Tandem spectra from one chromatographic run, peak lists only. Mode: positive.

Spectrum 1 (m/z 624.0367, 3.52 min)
#1 624.030 [3]
#2 622.029 [100]
#3 558.015 [5]
#4 540.008 [13]
#5 477.990 [6]
#6 475.994 [3]
#7 455.989 [3]
#8 415.970 [3]
#9 393.971 [8]
#10 351.958 [2]

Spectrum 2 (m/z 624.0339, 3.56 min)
#1 624.032 [3]
#2 622.029 [100]
#3 558.015 [5]
#4 540.006 [14]
#5 477.988 [7]
#6 475.991 [4]
#7 455.986 [4]
#8 415.973 [2]
#9 413.976 [2]
#10 393.971 [4]

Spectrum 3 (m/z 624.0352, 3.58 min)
#1 624.033 [5]
#2 622.028 [100]
#3 558.018 [5]
#4 541.008 [3]
#5 540.005 [16]
#6 477.990 [7]
#7 475.995 [2]
#8 455.988 [2]
#9 415.969 [4]
#10 413.977 [2]
#11 393.970 [4]
#12 351.957 [3]
#13 331.952 [3]
#14 289.944 [3]

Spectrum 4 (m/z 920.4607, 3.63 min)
#1 789.996 [100]
#2 678.973 [28]
#3 677.979 [55]
#4 565.964 [61]
#5 453.944 [36]
#6 278.139 [62]
#7 110.096 [68]

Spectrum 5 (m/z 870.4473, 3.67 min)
#1 870.446 [25]
#2 461.347 [11]
#3 460.340 [34]
#4 444.344 [23]
#5 443.335 [34]
#6 442.331 [94]
#7 424.319 [9]
#8 374.261 [8]
#9 239.152 [6]
#10 238.145 [13]
#11 231.047 [6]
#12 189.165 [7]
#13 142.123 [15]
#14 140.105 [9]
#15 125.117 [8]
#16 124.113 [100]
#17 121.100 [5]
#18 96.083 [12]

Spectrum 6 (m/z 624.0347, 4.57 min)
#1 624.035 [4]
#2 622.028 [100]
#3 558.014 [4]
#4 540.005 [13]
#5 477.988 [4]
#6 475.994 [3]
#7 455.987 [3]
#8 415.972 [5]
#9 393.970 [3]

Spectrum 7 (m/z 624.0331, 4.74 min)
#1 624.033 [2]
#2 622.029 [100]
#3 558.015 [6]
#4 541.010 [3]
#5 540.005 [17]
#6 477.991 [5]
#7 475.995 [3]
#8 455.989 [3]
#9 415.970 [3]
#10 393.967 [2]
#11 351.960 [3]
#12 331.952 [4]

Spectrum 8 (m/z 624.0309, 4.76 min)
#1 622.029 [100]
#2 558.017 [7]
#3 540.006 [15]
#4 477.988 [7]
#5 475.991 [4]
#6 455.985 [4]
#7 415.972 [5]
#8 413.976 [2]
#9 393.969 [4]
#10 353.952 [2]
#11 333.949 [2]
#12 331.958 [2]

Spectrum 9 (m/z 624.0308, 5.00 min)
#1 624.031 [4]
#2 622.028 [100]
#3 558.016 [9]
#4 541.009 [3]
#5 540.006 [17]
#6 477.989 [6]
#7 475.992 [4]
#8 455.988 [5]
#9 415.970 [3]
#10 393.970 [5]
#11 351.961 [3]
#12 331.954 [2]
#13 274.930 [2]

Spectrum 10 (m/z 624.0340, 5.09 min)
#1 624.031 [4]
#2 622.028 [100]
#3 558.014 [6]
#4 541.008 [3]
#5 540.003 [22]
#6 478.989 [3]
#7 477.989 [9]
#8 475.995 [6]
#9 455.988 [4]
#10 415.975 [4]
#11 413.976 [4]
#12 393.973 [5]
#13 351.963 [2]
#14 331.955 [4]
#15 309.955 [2]

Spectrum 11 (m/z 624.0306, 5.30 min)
#1 624.032 [2]
#2 622.028 [100]
#3 558.016 [4]
#4 540.007 [13]
#5 477.989 [7]
#6 475.991 [4]
#7 455.983 [4]
#8 415.972 [2]
#9 413.975 [3]
#10 393.969 [4]
#11 331.952 [3]
#12 289.943 [2]

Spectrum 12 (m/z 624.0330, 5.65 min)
#1 624.037 [4]
#2 622.028 [100]
#3 558.013 [5]
#4 540.004 [15]
#5 477.988 [7]
#6 475.993 [5]
#7 455.992 [3]
#8 413.976 [4]
#9 393.966 [3]
#10 331.952 [3]
#11 329.959 [2]
#12 289.943 [3]
#13 269.935 [4]

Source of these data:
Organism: Capsicum annuum
Instrument: maXis
Study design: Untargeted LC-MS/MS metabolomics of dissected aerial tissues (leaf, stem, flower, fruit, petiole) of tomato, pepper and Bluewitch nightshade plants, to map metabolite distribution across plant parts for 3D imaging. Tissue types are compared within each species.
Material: stem
Method: maXis QTOF, C18, positive mode
Project: 3D Nightshade MaXis
Keywords: Plant, Metabolomics, Untargeted Metabolomics, Nightshade
